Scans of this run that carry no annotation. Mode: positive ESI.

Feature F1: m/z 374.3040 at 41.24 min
123.0568 36
161.1019 25
193.0931 30
223.1686 31
223.9297 21
267.2615 21
301.0435 28
305.2742 22
307.1602 21
308.2798 29
310.1890 28
315.2242 22
335.4173 25
339.3069 19
341.2766 20
355.3857 18
357.2812 18
359.1880 21
372.1705 20
372.2241 24
372.2805 52
374.3029 100

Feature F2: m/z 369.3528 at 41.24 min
95.0821 56
107.0858 54
109.0973 50
120.0382 51
125.0055 51
133.1004 100
141.0782 82
148.1194 49
151.1452 54
161.1324 64
163.1502 71
170.0824 68
200.1526 64
206.7867 50
233.2186 53
244.2162 55
291.2775 56
293.2355 67
299.2040 56
367.1317 54
367.3852 69
369.3488 78

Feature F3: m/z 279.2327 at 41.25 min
105.0706 34
117.0139 19
155.1387 31
157.0740 50
160.9757 43
180.9877 28
181.9895 31
199.0204 15
212.0163 45
213.0147 19
235.0927 25
238.0549 40
243.2012 37
251.0374 35
252.1223 28
256.0558 20
264.0528 23
277.1425 38
277.1763 100
277.2011 43

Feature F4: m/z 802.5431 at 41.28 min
121.0446 53
131.0848 41
146.9800 66
149.1279 44
164.0022 41
164.9942 48
184.0734 61
208.0095 37
396.3435 56
402.2861 42
412.3386 49
572.8760 49
732.5192 49
737.5353 47
759.5132 43
778.4149 38
798.6073 40
799.5302 47
799.5645 54
800.5211 55
800.6349 59
802.5504 100

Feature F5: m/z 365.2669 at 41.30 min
125.0880 11
142.1266 18
158.9615 12
161.1349 12
185.1257 10
205.2002 14
227.9620 10
235.1237 9
254.2395 11
262.2534 14
279.0095 11
299.2078 11
305.2468 12
314.8435 10
314.9670 11
319.1520 15
331.1921 13
362.2375 13
363.1349 14
363.1721 11
363.2682 25
365.2643 100

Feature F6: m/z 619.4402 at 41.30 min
198.9759 19
218.1682 20
245.1187 19
310.1124 20
337.8548 19
398.9156 19
409.1876 28
428.4095 21
434.3234 24
482.2949 24
485.1981 30
549.1968 21
549.8167 23
605.4132 19
615.9336 23
616.4735 34
617.1432 20
617.3375 23
617.4442 27
617.4988 23
617.6027 19
619.4398 100

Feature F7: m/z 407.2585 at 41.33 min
118.0661 30
119.0859 28
151.0549 29
158.0927 33
174.1258 27
175.1138 43
213.1689 41
217.1912 28
226.0715 37
228.2803 31
244.2166 34
269.0461 41
298.8775 28
308.2103 31
343.2708 33
346.9352 40
374.2066 31
405.1983 34
405.2503 30
405.3174 35
405.3834 50
407.2644 100

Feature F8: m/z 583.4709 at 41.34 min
91.0635 75
119.0838 68
144.0436 81
205.0748 76
222.1629 68
256.2708 90
272.8559 69
278.2825 68
285.2617 81
346.3354 86
466.4229 81
481.3955 69
525.3599 98
526.3950 86
557.4567 75
562.5137 85
568.3829 81
571.3259 85
575.5352 81
580.5961 88
581.4439 100
581.8157 83

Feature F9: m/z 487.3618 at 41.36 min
137.0568 25
155.0745 20
178.0546 16
229.1462 18
237.1585 22
263.9852 21
270.0645 17
282.1902 18
301.3024 23
358.1990 17
363.2180 17
364.2229 18
373.0533 20
397.3401 17
417.2957 19
419.3658 20
467.2475 18
468.5293 16
470.0326 17
484.2998 18
485.3437 64
487.3563 100

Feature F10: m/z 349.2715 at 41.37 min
71.9221 13
94.8824 2
107.0879 15
143.0809 15
211.1355 11
227.9286 13
242.0955 10
281.2488 12
303.2209 16
304.2536 11
316.6839 11
332.2854 12
346.2536 12
346.2869 9
347.1718 8
347.2145 16
347.2706 13
349.2679 100

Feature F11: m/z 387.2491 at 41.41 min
104.9870 37
249.0815 22
268.3025 23
297.1470 31
317.1864 29
319.2224 25
327.2283 100
328.2199 28
338.2745 32
341.3645 25
345.2145 32
346.2872 42
347.2568 25
358.2174 22
369.1381 29
374.2521 27
384.2542 28
384.2971 36
384.7104 33
385.2256 52
385.2888 56
387.2488 48

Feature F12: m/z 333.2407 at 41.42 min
91.0538 4
149.1374 4
155.9843 3
171.7902 4
202.0869 4
217.1322 3
220.1694 3
229.9955 4
230.9071 3
232.0022 3
239.1558 4
242.1696 4
255.2386 3
269.0097 3
301.1708 3
313.2621 4
314.2856 4
329.8069 3
330.3090 3
331.2216 3
331.2638 4
333.2404 100

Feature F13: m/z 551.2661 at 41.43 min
218.1060 11
295.2135 14
317.7178 12
318.1219 11
370.1779 14
403.9864 13
409.2751 12
423.2638 16
485.3001 15
491.3402 15
492.2751 11
495.2689 20
507.2806 11
507.3716 14
508.2319 24
523.2625 14
524.2841 17
536.2806 11
548.4937 12
549.2424 13
549.4416 12
551.2615 100

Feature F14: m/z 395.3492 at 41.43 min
115.0711 17
123.1184 21
132.1065 18
144.0648 19
145.0953 14
155.0272 16
161.1295 18
175.1582 15
214.1247 15
220.1606 16
264.2725 14
271.2385 15
277.1785 17
293.2553 17
340.1715 18
349.3350 14
352.1950 15
376.2010 16
393.2138 23
393.3009 16
393.3179 18
395.3484 100

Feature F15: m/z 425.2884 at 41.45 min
107.0841 18
133.0625 16
135.0414 19
135.0783 16
155.1042 15
177.0821 17
190.1203 18
205.1630 18
214.1175 20
231.1130 16
237.1922 15
292.2626 17
329.1360 21
347.7021 19
379.3475 19
388.3309 19
420.9717 19
422.2864 16
423.1362 17
423.2513 21
423.3482 34
425.2886 100

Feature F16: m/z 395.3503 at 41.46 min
121.1081 20
131.8600 26
132.1033 22
154.9631 18
171.1031 21
175.1479 29
178.7903 20
201.1724 21
221.1593 21
264.2954 19
269.2025 21
280.1730 23
311.0933 20
334.3003 27
341.2657 19
367.9285 22
371.2773 25
378.3041 22
393.1655 27
393.2962 35
393.3297 22
395.3487 100

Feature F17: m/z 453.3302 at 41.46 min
108.8981 64
149.1303 64
164.0710 61
177.0398 62
204.0423 55
211.1068 58
269.0655 66
285.1743 59
337.2663 54
385.3195 50
387.2619 58
406.4045 52
407.2628 56
412.1530 73
413.1857 51
419.4146 69
436.3499 94
436.4141 52
451.1670 52
451.2985 86
451.3824 88
453.3310 100

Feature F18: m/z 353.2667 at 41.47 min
113.0730 18
120.0885 13
123.1210 20
128.1151 16
161.1376 12
162.0248 18
184.0721 14
184.1693 15
193.0852 19
197.9368 20
223.2047 13
264.2668 15
270.2382 17
333.2800 14
336.3217 13
337.2997 17
338.3337 37
343.6876 16
350.2210 12
351.1408 15
351.2436 17
353.2667 100

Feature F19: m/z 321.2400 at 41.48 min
110.0592 28
124.0760 34
125.0591 42
138.1346 41
159.0594 44
193.0907 43
250.0780 42
265.0561 26
287.2199 38
287.2469 29
290.9015 28
292.2616 80
292.3107 39
303.2769 24
303.9387 41
304.0184 40
318.2719 28
319.1948 33
319.2294 52
319.2659 47
319.3107 59
321.2392 100

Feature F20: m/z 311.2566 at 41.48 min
60.0155 54
125.0903 64
137.1362 68
147.1171 51
149.0917 57
195.1686 62
233.2247 57
237.1068 35
252.9445 46
261.2113 38
261.2563 82
267.2653 26
281.3128 41
295.1426 59
297.1410 38
309.1302 100
309.1608 41
309.2063 50

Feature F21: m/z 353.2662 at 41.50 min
102.9435 51
135.1153 67
151.1159 79
165.0862 75
183.0831 19
195.0988 65
229.1883 21
280.2694 57
289.1131 40
293.0790 73
310.3011 54
319.1801 35
321.3472 67
324.6600 21
337.3064 54
338.3386 84
349.1533 52
351.2222 65
351.2520 100
351.2781 76

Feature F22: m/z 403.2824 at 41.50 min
111.0416 21
135.1199 29
148.9822 25
149.0259 25
173.1117 25
195.9998 23
333.1778 20
333.2409 38
335.2717 19
336.2664 18
337.2105 22
385.2781 25
385.3234 22
386.2515 21
387.0466 25
389.3110 20
400.3089 41
401.1423 22
401.1854 20
401.2445 23
401.2936 31
403.2831 100

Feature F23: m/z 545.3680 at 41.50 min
122.1014 25
141.0876 22
149.0367 31
150.0447 23
151.0352 26
165.0836 23
186.1251 28
192.0474 25
218.1572 22
282.3071 26
290.1621 26
299.1903 27
307.1637 23
400.2188 25
466.4355 24
501.3301 48
502.3207 30
508.4432 23
528.4979 28
542.4000 24
543.3649 47
545.3687 100

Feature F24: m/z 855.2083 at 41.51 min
119.1466 22
151.0523 27
207.9990 30
218.1503 21
297.0822 21
299.0940 25
302.0587 21
313.2082 25
369.1614 22
373.0980 21
393.3153 31
396.2508 22
419.2069 23
455.1967 25
487.3249 26
535.3192 23
717.8339 21
741.4935 25
853.5073 30
853.5697 28
853.5854 26
855.2057 100

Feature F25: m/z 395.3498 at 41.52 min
124.0888 31
132.1019 31
135.1081 28
145.1024 24
159.1165 34
178.1232 25
179.0639 36
221.8069 27
222.1476 40
252.1442 36
255.0189 28
263.2227 29
272.2414 26
283.2562 30
317.2853 36
325.2092 24
351.3035 27
367.1729 31
378.3177 32
379.3235 31
393.3002 60
395.3451 100

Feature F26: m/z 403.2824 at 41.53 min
172.0717 19
198.0872 19
257.2660 12
266.7899 11
284.2543 12
293.2691 15
301.3259 11
335.0890 10
337.2656 17
342.3532 12
356.2928 15
360.2862 15
383.1671 17
385.2777 34
386.2756 15
387.1906 13
388.7612 12
400.3111 12
401.2421 26
401.2664 11
401.3486 9
403.2815 100

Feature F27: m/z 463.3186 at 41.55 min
122.0902 12
150.0957 11
153.0529 11
163.0942 11
166.0942 13
192.1436 11
202.1284 11
217.1029 13
273.1873 10
283.0757 10
318.3490 12
395.3523 11
423.2712 12
426.3339 11
426.3983 11
444.3269 10
451.2973 12
460.3653 11
461.1763 11
461.2952 21
461.3431 19
463.3178 100

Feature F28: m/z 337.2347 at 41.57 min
109.0785 6
121.0969 6
125.1366 5
126.1217 9
133.0842 7
134.9972 5
147.1166 7
149.1616 11
152.0729 6
182.0296 7
272.1660 6
275.2715 8
276.1464 7
279.1416 9
289.1430 6
292.3165 6
306.1360 5
321.3074 7
335.2056 6
335.2523 6
335.3221 7
337.2347 100

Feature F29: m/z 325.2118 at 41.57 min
75.9707 19
115.0007 14
138.0477 11
167.1361 11
179.1810 16
201.1579 11
202.1208 10
211.1410 9
211.1757 13
212.1738 19
246.7676 4
251.1191 11
251.2168 15
264.2626 15
291.3110 11
292.2679 45
293.2555 16
308.2200 11
323.1171 9
323.1492 8
325.2108 100

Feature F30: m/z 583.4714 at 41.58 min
105.1255 29
117.0697 32
142.0527 35
145.1072 29
213.1307 36
220.0425 30
233.1059 31
256.2433 30
313.1408 37
322.0171 28
335.1765 38
359.1964 28
417.2868 33
452.3410 36
501.3275 29
535.2782 40
536.2830 48
537.2798 45
539.3284 34
580.4961 32
581.4592 48
583.4693 100

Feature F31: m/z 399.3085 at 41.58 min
121.0750 22
156.1482 23
201.1579 20
241.1401 21
243.7564 22
275.1577 19
310.2236 18
313.0950 16
333.1482 17
335.1437 16
339.2404 16
364.3058 26
378.1549 20
379.2989 17
379.3257 24
383.1400 16
384.3008 22
385.2603 18
397.0223 17
397.1610 30
397.3167 34
399.3066 100

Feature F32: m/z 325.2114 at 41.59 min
100.1084 14
189.1756 12
201.1749 9
219.1557 11
224.1498 15
227.1636 15
229.8086 3
245.2272 13
264.2337 16
270.2014 11
287.1989 12
292.2662 18
293.8928 6
310.2273 14
323.1173 7
323.2066 12
323.2546 15
323.6751 12
325.2106 100

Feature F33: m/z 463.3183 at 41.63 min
95.0860 26
137.0546 30
142.0744 25
163.0386 25
174.0917 24
202.1241 24
206.1583 32
214.1280 25
246.1470 29
281.1525 27
300.8368 23
337.1496 24
382.0247 23
404.2629 23
414.3521 24
415.2066 24
424.9714 23
427.3687 26
452.3294 29
461.1387 23
461.3372 38
463.3137 100

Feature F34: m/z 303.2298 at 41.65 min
88.8850 8
98.0482 11
167.1494 13
173.1302 15
212.2307 17
213.2444 10
214.2532 8
217.1297 9
240.2307 10
253.9383 6
264.1211 10
266.2258 11
271.2423 7
283.2435 5
300.3369 6
300.9437 6
301.0748 10
303.2277 100

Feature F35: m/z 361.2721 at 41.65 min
106.0616 7
106.0903 7
125.0946 7
137.0988 7
141.0216 9
150.1301 6
166.0227 6
172.0148 8
178.9952 8
179.1362 5
207.1874 6
239.0979 9
245.2151 9
251.3120 6
258.1094 7
267.1122 6
280.9625 5
286.1389 6
359.1068 9
359.1897 6
359.2433 10
361.2706 100

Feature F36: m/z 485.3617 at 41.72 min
145.9972 9
173.0827 9
189.0799 10
202.1123 11
218.1207 9
233.1090 9
234.1119 12
254.1469 11
281.0852 9
334.2089 11
352.9305 11
405.1181 9
441.3334 13
482.3262 9
482.3683 20
482.4040 11
482.7654 10
483.2316 12
483.3470 40
483.4447 13
483.7139 9
485.3545 100

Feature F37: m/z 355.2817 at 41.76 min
109.0993 7
120.8477 7
149.1350 7
164.0376 7
176.1042 7
185.1253 7
187.1409 7
191.0399 6
224.1706 6
230.1976 6
237.1827 7
254.1216 6
265.2496 5
325.1973 6
331.3036 6
332.3033 6
335.2859 6
338.3404 6
338.9075 6
339.2885 7
353.2643 25
355.2820 100

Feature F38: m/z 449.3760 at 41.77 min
116.1079 19
177.1666 19
180.0766 26
199.1326 18
205.1257 23
211.8670 18
219.1557 27
282.3068 20
288.1129 19
292.0141 20
331.2493 18
335.1402 19
414.3393 18
429.3763 19
446.1543 19
446.2895 18
446.3307 19
447.2271 18
447.2987 29
447.3582 24
447.4038 19
449.3711 100

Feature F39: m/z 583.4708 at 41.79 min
142.9642 17
143.0332 17
217.1468 18
247.1270 16
283.2831 17
285.1603 16
300.2260 17
304.2594 100
305.2604 29
447.2216 27
465.2245 21
485.2238 17
505.2578 26
505.3008 20
535.2707 33
535.2819 35
535.3460 22
537.2785 21
573.3274 18
580.4607 23
581.3479 28
581.4671 41

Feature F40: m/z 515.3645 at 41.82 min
145.0999 100
149.0984 72
165.0858 61
177.1108 75
189.0250 67
207.0637 68
226.1186 61
242.1662 72
275.1394 65
329.0991 72
337.2472 71
373.1599 68
417.3216 100
417.3458 93
441.4371 72
473.3568 67
479.3675 81
497.3688 71
498.3878 97
512.3625 62
513.4104 86
513.4440 62

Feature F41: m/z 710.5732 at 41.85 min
66.9439 26
146.9833 21
188.0370 23
247.0945 27
252.1287 23
397.9106 25
400.2448 22
457.4688 21
585.4561 22
586.4490 43
587.4422 24
598.4296 52
599.4432 31
643.5258 28
652.4841 21
676.5076 38
707.1749 22
707.5270 28
708.1710 69
708.4766 47
708.5407 30
710.5731 100

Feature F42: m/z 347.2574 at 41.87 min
151.0965 37
175.1112 42
185.1906 31
193.1348 9
196.1141 35
234.1399 41
240.0089 32
240.1507 32
254.8645 5
261.1501 34
273.1682 43
300.1682 25
313.2754 35
344.2812 12
345.1657 40
345.2361 37
345.2495 50
347.2578 100

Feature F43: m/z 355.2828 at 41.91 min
100.0785 18
107.0836 15
111.9864 17
121.0998 19
135.1197 17
151.1425 17
153.1340 17
157.1861 15
183.0640 16
247.2422 23
265.2567 32
266.2624 31
283.2624 16
288.1836 16
308.2271 17
312.0018 15
333.3044 17
338.3457 17
339.2878 30
345.6948 15
351.9133 15
355.2810 100

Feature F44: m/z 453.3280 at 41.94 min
120.9636 51
177.1772 51
187.0325 52
189.2194 51
192.2098 58
228.8060 54
300.1710 64
301.1399 63
310.2203 49
313.2783 64
316.1921 65
330.1790 65
333.2174 49
386.2095 48
396.3572 51
410.4386 48
411.3213 65
437.2614 64
450.3812 80
451.3091 78
451.4283 54
453.3314 100

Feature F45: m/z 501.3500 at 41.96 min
177.0185 20
189.7834 28
257.1388 19
265.0976 19
339.3141 23
346.2203 22
356.2633 48
386.1980 19
405.2105 20
419.2352 24
431.3626 24
432.3441 20
434.4677 23
455.2855 20
459.2570 21
461.3089 19
464.3590 19
484.3111 30
485.3092 38
486.3463 19
499.3445 62
501.3508 100

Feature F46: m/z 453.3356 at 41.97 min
121.0992 24
123.1233 26
147.1167 19
186.1305 20
187.0373 48
188.0452 22
202.1266 25
211.0141 21
232.0448 22
251.8762 29
263.2489 24
268.2831 19
275.0442 27
283.3021 19
338.2820 22
385.1826 23
391.3654 32
436.4429 23
451.3012 56
451.3148 25
451.3990 22
453.3314 100

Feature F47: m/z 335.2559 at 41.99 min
198.1602 9
207.8316 5
215.0190 7
230.2218 7
237.1981 4
248.1442 4
264.9259 6
282.0797 11
297.7918 11
306.2441 7
314.7865 10
319.2722 7
321.3113 10
331.2639 8
331.7165 8
332.3362 11
333.1617 11
333.2029 8
333.2415 16
333.2783 10
333.3299 21
335.2516 100

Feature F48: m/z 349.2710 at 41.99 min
153.1022 20
160.8697 23
179.1440 23
204.1501 19
215.0219 19
218.0826 21
227.1128 19
249.1507 17
265.3145 14
270.2342 14
301.1882 16
304.2466 17
321.2864 21
332.1947 20
347.1739 15
347.2554 64
347.3237 13
347.3681 17
349.2713 100

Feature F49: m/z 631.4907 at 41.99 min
121.0970 32
159.1192 32
173.1508 34
189.8244 40
204.1330 32
206.0780 34
222.0530 32
230.0891 32
273.1414 31
355.2656 35
362.2217 31
373.2401 53
391.3182 31
469.3556 33
551.3694 32
583.0386 31
592.2742 37
594.3909 34
604.5123 35
628.4537 40
629.4719 100
631.4906 95

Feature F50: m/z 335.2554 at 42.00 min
100.0767 12
102.0959 13
109.0974 7
147.8558 5
173.9526 7
196.1084 7
231.0253 8
238.8303 15
275.2225 8
278.1132 14
290.7756 9
298.2933 6
319.0771 5
322.2176 11
327.7198 6
332.3327 11
333.1499 9
333.2063 9
333.2335 17
333.2912 12
333.3258 9
335.2549 100

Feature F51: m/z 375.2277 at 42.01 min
98.0600 12
104.9260 10
141.0829 9
142.0885 9
143.1048 13
148.9822 12
151.0841 12
163.1655 10
165.1705 14
217.8920 13
242.1173 11
271.1505 11
298.9874 8
315.2291 65
316.2242 10
332.1768 10
351.8224 11
372.3546 8
373.2223 10
373.2769 16
373.3629 10
375.2268 100

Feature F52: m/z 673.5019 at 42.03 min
153.0482 20
164.0080 19
169.0416 19
261.2206 20
329.1974 20
330.2228 22
342.2804 19
357.2777 19
361.1973 21
363.2484 20
371.1318 19
381.2632 19
393.2608 41
648.1038 20
669.4364 25
670.4739 20
670.5226 39
670.6161 19
671.4399 39
671.4758 73
671.5186 44
673.4947 100

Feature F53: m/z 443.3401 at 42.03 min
136.0763 23
137.0057 21
160.9834 25
166.0922 27
189.1650 21
190.1234 23
203.1345 23
216.1258 21
230.1286 22
236.0941 25
298.1492 24
347.2796 22
375.2259 51
376.2274 41
383.3666 27
418.8652 25
424.2297 22
426.3022 31
441.2873 31
441.3317 100
441.4090 29
443.3425 92

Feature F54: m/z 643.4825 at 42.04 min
135.0044 25
171.0511 25
229.1854 25
256.0625 28
277.1889 23
291.2065 25
305.1216 28
349.1765 48
355.2398 28
362.1857 39
376.1862 23
391.2260 26
615.4766 36
624.4158 25
626.4260 32
630.4930 29
640.0901 24
640.3789 30
640.9684 100
641.3589 37
641.4537 95
641.4648 78

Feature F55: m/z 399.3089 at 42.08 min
107.0859 11
128.0969 7
129.9852 7
131.1303 8
155.1760 10
156.1410 7
160.0588 9
169.0622 8
180.0287 8
198.9589 7
231.0132 6
231.9783 7
257.2250 7
258.2114 7
290.0775 9
316.0014 10
368.3633 7
380.4132 7
397.2742 7
397.2891 9
397.3195 7
399.3075 100

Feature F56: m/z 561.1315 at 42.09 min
184.0691 6
202.1270 9
217.1417 21
218.1092 8
218.1474 7
223.0202 8
224.0726 7
280.9522 7
349.2945 7
367.2879 7
436.8253 6
501.0988 6
532.4063 6
546.3839 6
547.3970 9
557.4493 6
558.3565 9
558.4590 7
559.1318 100
559.3828 35
559.4730 9
559.5851 6

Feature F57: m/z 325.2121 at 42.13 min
118.9296 8
147.0829 8
153.0898 9
154.9777 9
211.2394 8
228.8240 7
242.1665 5
251.0941 8
258.3102 9
277.9438 6
279.2282 10
279.3013 8
294.9369 3
305.0656 12
305.2427 12
323.0903 11
323.1852 4
323.2674 8
323.4033 6
325.2106 100

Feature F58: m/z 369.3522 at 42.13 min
59.9414 12
106.0410 12
118.0292 12
118.9729 12
119.0817 16
119.1096 12
121.1036 15
122.1056 12
135.1122 23
148.1168 12
159.1158 21
161.1307 20
173.1285 21
201.1596 16
221.2418 12
233.2303 12
247.2428 12
259.2603 13
285.0195 14
355.1605 16
367.1999 12
369.3509 100

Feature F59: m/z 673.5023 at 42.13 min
117.0913 8
163.1577 9
164.0081 7
209.1184 7
243.1391 7
277.1818 7
357.1945 8
384.2581 11
394.2591 8
510.4489 10
510.5028 8
642.4255 8
658.5269 9
668.3811 7
669.4435 10
669.5138 10
670.5071 14
670.5625 9
670.5807 7
671.4498 13
671.4891 33
673.4993 100

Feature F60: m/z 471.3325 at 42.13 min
80.0768 62
132.0768 38
173.0906 48
191.1829 43
197.1342 54
203.1285 43
234.1789 46
283.1293 42
344.3062 51
397.1890 48
419.0721 44
421.3548 47
423.3408 43
426.3163 48
430.0358 47
431.3687 39
438.1808 39
451.9735 47
456.3594 41
464.7874 54
468.2705 60
469.3536 100

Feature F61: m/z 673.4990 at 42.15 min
115.0860 7
120.9674 9
166.1634 7
220.1842 8
237.0020 7
249.1046 14
267.0662 8
304.2256 8
316.0824 7
358.3152 8
363.2585 8
381.2548 10
393.2596 18
476.3297 8
479.2148 9
509.4572 19
533.4615 8
536.5016 7
670.4214 7
671.4462 13
671.4642 27
673.5034 100

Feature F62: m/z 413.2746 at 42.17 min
123.1207 13
149.1301 15
159.1392 15
161.1321 19
163.1449 14
179.1412 18
191.1746 14
204.1751 16
205.1513 13
220.1635 15
287.2596 14
301.1743 14
307.1633 14
309.2369 14
366.0691 14
369.3559 15
397.3316 17
411.2083 14
411.2503 14
411.3070 36
411.3565 24
413.2744 100

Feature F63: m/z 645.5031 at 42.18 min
173.0882 20
207.1357 20
235.0960 21
335.2086 20
336.1595 22
349.1694 31
350.2205 31
351.2363 21
362.1729 60
364.2124 20
364.2483 22
392.2158 40
509.4773 27
562.4448 46
608.4792 25
618.4177 20
624.4651 25
630.4957 30
630.6291 21
642.3970 22
643.4709 65
645.4988 100

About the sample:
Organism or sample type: Mus musculus
MS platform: maXis
Material: feces
Study: Autism MIA mouse model 20140808
Keywords: proteomics
Accession: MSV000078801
